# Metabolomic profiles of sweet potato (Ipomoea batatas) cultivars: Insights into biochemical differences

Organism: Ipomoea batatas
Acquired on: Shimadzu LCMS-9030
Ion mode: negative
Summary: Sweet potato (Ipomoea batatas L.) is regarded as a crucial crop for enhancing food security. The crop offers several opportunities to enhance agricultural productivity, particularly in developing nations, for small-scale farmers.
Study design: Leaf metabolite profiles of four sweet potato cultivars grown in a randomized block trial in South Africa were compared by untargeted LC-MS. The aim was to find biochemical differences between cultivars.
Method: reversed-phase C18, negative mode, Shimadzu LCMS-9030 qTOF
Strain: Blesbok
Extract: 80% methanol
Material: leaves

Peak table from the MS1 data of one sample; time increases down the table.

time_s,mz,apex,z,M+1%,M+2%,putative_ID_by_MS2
31,472.9252,2.2e4,-,-,-,
31,387.9409,2.2e4,-,-,-,
31,426.9204,1.7e4,-,-,-,
31,473.9265,1.4e4,-,-,-,
31,428.9191,1.1e4,1,45,29,
31,500.9202,1.1e4,-,-,-,
31,427.9214,9.4e3,-,-,-,
31,540.9020,4.8e3,-,-,-,
31,542.9013,4.1e3,-,-,-,
31,514.9045,3.9e3,1,55,64,
31,386.9397,4.8e4,-,-,-,
31,388.9382,2.5e4,1,33,19,
31,474.9243,1.5e4,1,43,26,
31,502.9195,7.7e3,1,44,38,
31,501.9217,6.7e3,-,-,-,
31,512.9055,4.6e3,-,-,-,
32,358.9446,8.6e3,-,-,-,
32,360.9430,4.8e3,-,-,-,
32,359.9457,3.9e3,-,-,-,
32,442.9059,6.5e3,1,43,55,
32,556.8856,5.9e3,-,-,-,
32,558.8850,4.9e3,1,51,41,
32,557.8862,4.7e3,-,-,-,
32,272.9590,9.7e4,1,31,34,
32,244.9639,1.9e4,-,-,-,
32,246.9622,6.6e3,1,17,-,
32,245.9651,5.8e3,-,-,-,
33,554.8626,6.5e3,1,52,105,
33,158.9782,2.1e4,1,16,18,
33,440.8824,1.4e4,1,36,56,
33,114.9883,4.8e3,-,-,-,
33,524.8439,4.0e3,1,37,64,
33,242.9400,8.6e3,1,21,23,
33,326.9018,5.6e3,1,20,38,
33,410.8635,5.0e3,1,30,43,
34,461.1516,1.1e4,1,21,-,C16H29O15-
35,471.0768,3.7e3,1,18,-,
35,387.1150,2.8e4,1,14,5,
35,179.0559,1.3e4,-,-,-,
35,225.0615,6.3e3,-,-,-,
35,341.1093,1.4e4,1,14,3,
36,292.0078,1.4e4,1,10,15,
36,451.1231,8.9e3,1,21,-,
36,161.0452,4.7e3,-,-,-,
36,215.0327,1.5e4,-,-,-,
36,371.1200,8.1e3,1,21,-,
36,217.0300,5.0e3,-,-,-,
36,421.0759,1.0e4,1,16,14,C17H18NaO11-
36,377.0860,5.4e4,1,15,34,
37,478.1423,1.2e4,-,-,-,
37,607.2102,5.0e3,1,25,-,
37,242.0518,4.6e3,-,-,-,
37,533.1732,9.0e4,1,22,6,
37,404.1051,8.1e4,1,15,5,
37,207.0509,6.3e3,-,-,-,
38,191.0560,1.6e5,1,9,2,
38,453.1108,5.4e3,-,-,-,
39,383.1200,2.6e4,1,16,5,C14H23O12-
39,165.0401,5.2e3,-,-,-,
39,185.0218,1.3e4,1,6,-,
40,527.1391,1.6e4,1,21,8,
40,115.0033,3.9e3,-,-,-,
40,391.1061,4.1e3,1,16,-,
40,383.0835,7.5e3,1,18,-,
40,333.0604,3.9e3,-,-,-,
41,133.0138,1.9e4,-,-,-,
43,421.0033,8.7e3,-,-,-,
43,191.0196,1.1e5,1,8,2,
43,173.0089,6.6e3,-,-,-,
44,111.0083,1.8e4,-,-,-,
44,458.9594,4.8e3,1,16,22,
44,203.0196,5.0e3,1,12,-,
47,317.0550,1.0e4,-,-,-,
48,439.0785,1.1e4,-,-,-,
49,431.1049,7.7e3,-,-,-,
50,461.1519,4.6e3,-,-,-,
51,387.1149,1.5e4,-,-,-,
52,369.0832,8.5e3,1,26,-,
55,359.0988,1.0e4,1,21,-,
56,371.0987,7.9e3,1,22,-,C16H19O10-
58,331.0673,4.0e3,-,-,-,C13H15O10-
73,341.0881,7.1e3,-,-,-,
77,301.0567,4.2e3,1,18,-,C12H13O9-
87,369.0831,7.3e3,1,21,9,
88,191.0193,4.0e3,-,-,-,
89,730.1698,5.4e3,-,-,-,
89,376.0736,4.4e3,-,-,-,
89,707.1843,2.9e4,1,35,11,C32H35O18-
90,353.0883,3.0e5,1,20,4,
90,451.0576,8.0e3,1,21,-,
90,729.1663,1.4e4,-,-,-,C32H34NaO18-
91,375.0702,2.3e4,-,-,-,
93,353.2199,3.8e3,-,-,-,
99,373.0336,4.8e3,-,-,-,
100,447.1152,5.5e3,1,23,-,
101,341.0881,1.7e4,1,22,-,
110,137.0241,3.7e3,-,-,-,
114,311.0775,1.3e4,1,18,-,
120,533.1310,4.6e3,1,28,-,C25H25O13-
122,359.0776,1.3e4,1,23,-,
130,339.0725,6.9e3,-,-,-,
134,353.0882,2.8e4,1,19,-,C16H17O9-
138,207.0510,5.9e3,1,11,-,
139,369.0832,2.5e4,1,19,-,C16H17O10-
141,437.0709,4.4e3,-,-,-,C17H18NaO12-
160,417.1045,4.3e3,-,-,-,
173,341.0882,1.9e4,-,-,-,
174,179.0348,2.7e4,1,12,-,
174,135.0448,4.2e3,-,-,-,
177,421.0757,1.4e4,-,-,-,
177,707.3482,4.8e3,-,-,-,
177,191.0173,5.5e3,-,-,-,
179,708.3584,4.6e3,-,-,-,
181,695.1846,4.8e3,-,-,-,
182,708.3504,5.2e3,-,-,-,
183,708.3334,3.9e3,-,-,-,
184,707.3693,7.0e3,1,45,-,
186,353.0113,4.3e3,-,-,-,
188,708.3624,8.0e3,-,-,-,
188,708.3367,6.3e3,-,-,-,
188,353.0164,5.0e3,-,-,-,
188,191.0143,7.0e3,-,-,-,
189,729.1665,5.3e4,-,-,-,C32H34NaO18-
189,709.1904,4.6e4,-,-,-,
189,451.0599,1.2e4,-,-,-,
190,710.1929,1.1e4,-,-,-,
190,191.0560,5.0e4,-,-,-,C7H11O6-
190,760.0963,7.3e3,-,-,-,
190,745.1385,3.7e3,-,-,-,
190,707.3867,4.7e3,-,-,-,
190,707.1845,4.1e5,1,39,-,C32H35O18-
191,730.1699,2.0e4,-,-,-,
191,353.0883,3.9e5,1,23,-,
191,761.1013,4.0e3,1,41,-,
191,173.0452,4.8e3,-,-,-,
191,192.0595,4.7e3,-,-,-,
192,728.1768,4.9e3,-,-,-,
192,705.1687,5.1e3,-,-,-,C32H33O18-
192,355.0938,1.8e4,-,-,-,
193,731.1719,6.0e3,-,-,-,
193,708.3560,7.5e3,-,-,-,
194,727.1738,1.4e4,-,-,-,
194,658.1575,5.5e3,-,-,-,
194,353.0145,4.0e3,-,-,-,
195,707.3740,4.6e3,-,-,-,
196,671.1665,4.7e3,-,-,-,
199,707.3489,5.3e3,-,-,-,
199,375.0703,9.6e3,1,20,-,
200,611.1630,8.9e3,1,31,-,C27H31O16-
203,399.0966,4.0e3,1,23,-,
204,427.0890,6.4e3,-,-,-,
204,443.1931,3.6e4,1,23,5,
205,459.1519,7.2e3,1,24,7,
206,341.0883,1.5e4,1,21,-,
207,377.0554,2.5e4,1,15,8,
207,369.0831,9.7e3,-,-,-,
207,292.0829,7.9e3,1,22,-,
208,543.0462,1.4e4,1,26,-,
209,465.0175,4.4e3,1,27,-,
209,327.0523,8.2e3,1,15,-,
210,839.2084,1.3e4,1,41,18,
210,901.2467,5.3e3,-,-,-,
211,595.1682,6.0e4,1,31,8,
211,633.1306,1.4e4,1,31,20,
211,305.0704,3.0e5,1,19,9,
211,659.1663,1.4e4,1,33,14,
211,681.1483,8.4e3,1,38,19,
212,355.0945,7.6e3,-,-,-,
213,707.1845,3.0e4,1,35,11,C32H35O18-
213,729.1662,5.6e3,1,40,-,
213,353.0883,1.9e5,1,18,-,
213,191.0560,1.3e4,-,-,-,
213,375.0702,5.3e3,-,-,-,
213,663.1405,3.5e4,1,36,17,
214,784.1514,5.8e3,1,36,-,
214,711.1585,1.8e4,1,40,22,
215,837.1938,1.1e4,1,50,-,
215,646.1793,4.2e3,-,-,-,
215,313.0721,8.0e3,1,22,-,C17H13O6-
215,677.1561,4.1e3,1,41,-,
216,319.0860,6.4e3,1,19,-,
216,406.1659,7.8e3,-,-,-,
216,337.0931,5.8e3,1,20,-,
216,650.1531,4.8e3,1,48,-,
216,447.1514,5.2e3,-,-,-,
216,293.0861,4.1e3,-,-,-,
217,521.1309,5.8e3,1,31,-,
217,292.0829,2.4e4,-,-,-,C14H14NO6-
217,434.1046,7.0e3,2,52,-,
217,274.0721,3.8e3,-,-,-,
217,533.1302,4.2e4,1,28,7,
217,769.2065,4.9e3,1,35,-,
218,869.2164,2.2e4,1,48,17,C41H41O21-
218,695.1631,3.0e4,1,40,12,
219,379.1614,1.7e4,1,17,-,
219,867.2010,8.8e3,-,-,-,
219,455.1540,4.0e3,1,30,-,C19H28NaO11-
219,387.1666,1.1e5,1,20,5,C18H27O9-
219,868.2046,4.1e3,-,-,-,
220,341.0912,4.2e3,1,21,-,
220,239.0596,2.1e4,-,-,-,
220,411.1336,4.5e3,1,23,26,
221,771.1833,5.9e3,1,42,-,
221,371.0987,8.0e3,-,-,-,
221,835.2146,6.6e3,1,52,-,
221,553.0976,5.4e3,1,31,-,C25H22NaO13-
221,471.1516,4.2e3,-,-,-,
222,531.1154,8.7e4,1,29,-,C25H23O13-
222,367.1041,1.4e4,1,20,-,C17H19O9-
222,365.1821,7.0e3,1,17,-,
222,365.0519,4.1e3,-,-,-,
222,303.0911,2.7e4,1,17,-,
222,369.0829,4.6e3,1,29,-,
222,626.1459,8.6e3,1,32,10,
223,509.0882,4.9e3,1,24,20,
223,385.1144,9.8e3,-,-,-,
223,625.1424,2.7e4,-,-,-,
223,337.0933,7.8e3,-,-,-,
223,409.5908,4.9e3,-,-,-,
223,820.1898,4.3e4,1,41,17,
224,469.0819,5.6e3,1,26,12,
224,595.0776,1.7e4,1,34,14,C25H23O15S-
224,431.1929,8.5e3,-,-,-,
224,842.1718,4.2e3,-,-,-,
225,429.1408,1.8e4,1,23,7,
225,485.1309,6.5e3,1,29,17,
225,395.1928,1.4e4,1,19,5,
225,449.1098,1.2e4,1,28,-,
225,661.1616,8.2e3,1,33,-,
225,433.1126,6.9e3,-,-,-,
225,515.6233,1.2e4,-,-,-,
225,514.1135,5.8e3,2,61,-,
225,547.1473,4.6e3,-,-,-,
226,677.1750,6.2e3,1,34,22,
226,498.1197,4.4e3,1,34,-,
226,427.1826,4.5e3,1,24,-,
226,461.1670,4.4e3,1,23,-,
226,755.1878,3.7e3,1,51,-,
226,819.2196,1.2e4,-,-,-,
226,693.1478,1.9e4,1,39,-,C34H29O16-
226,537.1025,8.1e3,1,26,10,
226,741.2089,4.7e3,-,-,-,
227,515.7627,5.2e3,-,-,-,
227,515.4865,3.9e3,-,-,-,
227,515.8348,3.8e3,-,-,-,
228,353.0091,4.7e3,-,-,-,
228,516.2869,4.6e3,-,-,-,
228,515.1207,5.8e5,1,44,10,C25H23O12-
228,516.6640,3.8e3,1,45,-,
228,515.5692,3.7e3,-,-,-,
228,515.3239,5.1e3,-,-,-,
228,515.4146,4.8e3,2,57,-,
228,516.7738,3.7e3,-,-,-,
228,515.9659,3.7e3,2,79,-,
228,515.7103,5.0e3,3,68,-,
229,821.2349,3.9e4,1,44,20,
229,305.1067,1.3e4,1,16,10,
229,191.0560,6.1e3,-,-,-,
229,353.0883,3.8e4,1,20,4,
230,627.0498,9.1e3,1,31,22,
231,897.1212,8.9e4,1,46,21,
231,805.2038,2.6e4,1,43,19,
231,983.2885,6.0e3,1,51,-,
231,515.6524,5.1e3,-,-,-,
231,557.0617,7.2e3,1,26,-,C22H21O15S-
231,493.0996,4.0e3,1,33,-,
231,613.0936,1.1e4,-,-,-,
231,301.0357,8.7e3,1,16,-,
231,467.1599,7.7e3,1,27,-,
232,380.9927,3.2e4,1,17,9,
232,515.8121,3.7e3,-,-,-,
232,535.1102,9.4e3,1,28,-,C24H23O14-
232,845.0896,5.0e3,1,43,18,
233,491.1203,5.3e3,-,-,-,C23H23O12-
233,979.2178,1.2e4,1,52,21,
234,353.0095,7.2e3,-,-,-,
234,463.0890,5.9e4,-,-,-,
234,464.0924,1.5e4,1,24,-,
235,505.0998,8.3e3,1,30,10,Quercetin-3-O-glucosyl-6''-acetate; C23H22O13 [M-H]-
235,537.1028,7.8e3,1,31,-,
235,473.1097,4.6e3,-,-,-,
236,921.2150,1.5e4,1,48,23,
236,695.1629,1.8e4,1,42,12,C34H31O16-
236,509.0880,6.3e3,1,29,-,
236,405.0868,2.4e4,1,21,9,
236,881.1263,1.4e4,1,49,22,
237,503.1207,4.4e3,1,31,-,
237,529.1362,1.2e4,1,32,-,
237,429.1443,8.0e3,1,19,-,
237,371.1352,6.0e3,-,-,-,
237,725.2102,4.5e3,1,44,23,
237,364.9978,1.7e4,1,18,8,C15H9O9S-
237,967.2006,1.0e4,1,46,-,
238,721.1791,9.1e3,-,-,-,C36H33O16-
238,549.1989,3.4e4,1,31,-,C27H33O12-
238,499.1258,4.6e3,-,-,-,
238,447.0941,2.3e4,1,26,-,Kaempferol-3-O-glucoside; C21H20O11 [M-H]-
238,451.0713,2.1e4,1,22,-,
238,441.1442,1.4e4,-,-,-,C17H29O11S-
238,691.1683,6.5e3,-,-,-,C35H31O15-
239,193.0506,1.6e5,1,13,2,
239,671.1205,3.0e4,-,-,-,
239,673.1227,5.1e3,1,30,-,
239,722.1822,4.1e3,-,-,-,
239,263.0960,5.6e3,1,15,-,
239,477.1051,3.8e3,-,-,-,
239,672.1238,1.0e4,-,-,-,
239,823.2178,3.7e3,-,-,-,
239,335.0346,5.4e3,1,20,-,
240,395.0085,6.4e3,1,22,11,C16H11O10S-
240,781.2036,4.7e3,1,44,-,
240,265.0753,8.6e3,1,13,10,
241,677.1529,4.0e4,-,-,-,3;4;5-tricaffeoylquinic acid; C34H30O15 [M-H]-
241,505.2646,6.1e3,1,33,10,
241,551.2110,5.7e3,1,24,-,
241,597.2200,3.9e3,-,-,-,
241,611.1788,5.2e3,-,-,-,
241,678.1562,1.5e4,1,33,8,
241,547.2255,4.4e3,-,-,-,
242,557.0620,6.6e3,1,28,14,
242,483.1515,5.0e3,-,-,-,
242,709.1788,4.3e3,1,42,-,
242,707.1635,3.9e3,1,41,-,
242,505.2092,4.8e3,-,-,-,
242,461.2402,9.3e3,1,29,-,
243,833.1991,1.6e4,1,43,30,
243,521.2616,8.1e3,1,35,12,
243,317.0704,2.6e4,1,18,8,
243,473.1465,1.0e4,1,31,11,C24H25O10-
243,545.1710,5.3e3,-,-,-,
244,577.1940,7.9e3,1,34,-,
244,430.1549,4.4e3,-,-,-,
244,515.2580,4.1e3,-,-,-,
244,511.2197,1.5e4,1,28,-,C25H35O11-
244,549.2396,5.7e3,1,34,-,
244,503.2508,4.0e4,1,27,-,
244,287.0960,3.8e3,1,23,-,
245,635.2361,5.1e3,1,36,-,
245,419.1931,6.7e3,-,-,-,
245,783.2196,2.1e4,1,42,26,
245,545.1316,5.9e3,1,32,-,
245,479.2505,4.9e3,1,31,-,
246,268.0941,1.2e4,-,-,-,
246,445.1514,7.6e3,1,33,7,
247,267.0910,9.3e4,-,-,-,
247,269.0885,5.8e3,-,-,-,
247,791.3548,5.1e3,1,47,-,
247,801.3392,3.8e3,1,46,27,
247,519.1882,4.1e3,-,-,-,
247,799.2515,8.0e3,1,42,-,
247,395.1285,4.2e3,-,-,-,
247,593.1319,3.7e3,-,-,-,
248,805.2402,3.2e4,1,44,24,
248,289.1118,1.4e5,1,16,6,
248,531.1520,5.7e4,1,29,-,C26H27O12-
248,821.2719,2.7e4,1,46,21,
248,487.1619,2.6e4,1,30,7,
248,603.1769,2.1e4,1,33,14,
248,911.1371,1.0e4,1,52,-,
248,765.2092,9.1e3,1,44,-,
248,869.3296,4.0e3,1,59,42,
249,927.1685,1.2e4,1,46,20,
249,395.0085,1.6e5,1,18,9,C16H11O10S-
249,315.0514,1.6e4,1,21,-,
249,787.2871,6.3e3,1,43,24,
249,314.9856,3.7e3,-,-,-,
250,497.1675,1.4e4,1,27,9,C23H29O12-
250,453.1773,7.0e3,-,-,-,C22H29O10-
251,967.6185,1.7e4,1,65,26,
251,681.2781,4.4e3,-,-,-,
251,946.6003,4.2e3,1,43,15,
251,603.2097,1.1e4,1,36,-,
251,723.5044,7.5e4,1,44,12,
251,945.5977,7.1e3,-,-,-,
251,677.4988,4.1e3,1,48,13,
252,557.1923,8.7e3,1,28,-,
252,510.1710,4.2e3,-,-,-,
252,621.2859,4.0e3,-,-,-,
253,713.4756,2.7e4,1,41,39,
253,463.2554,7.8e3,1,27,-,
253,509.1675,1.5e4,-,-,-,C24H29O12-
253,505.2662,1.6e4,1,27,10,
253,311.1174,1.3e4,1,18,8,
253,465.1775,9.5e3,1,24,-,
253,577.2664,7.7e3,1,34,-,
254,663.2674,3.2e4,-,-,-,C33H43O14-
254,665.2805,7.5e3,1,34,37,C33H45O14-
254,619.2777,1.4e4,-,-,-,C32H43O12-
254,664.2709,1.2e4,-,-,-,
255,436.1444,9.6e3,1,33,14,
255,620.2812,5.3e3,-,-,-,
255,559.1847,4.4e3,-,-,-,
256,381.0126,6.6e3,-,-,-,
256,473.2309,4.3e3,1,36,-,
256,467.1391,4.2e3,-,-,-,
256,573.1626,2.3e4,1,30,-,C28H29O13-
256,619.2410,7.9e3,-,-,-,
257,379.0135,7.9e4,1,18,-,C16H11O9S-
257,529.1729,8.3e3,1,33,-,C27H29O11-
258,409.1182,3.9e3,1,23,-,
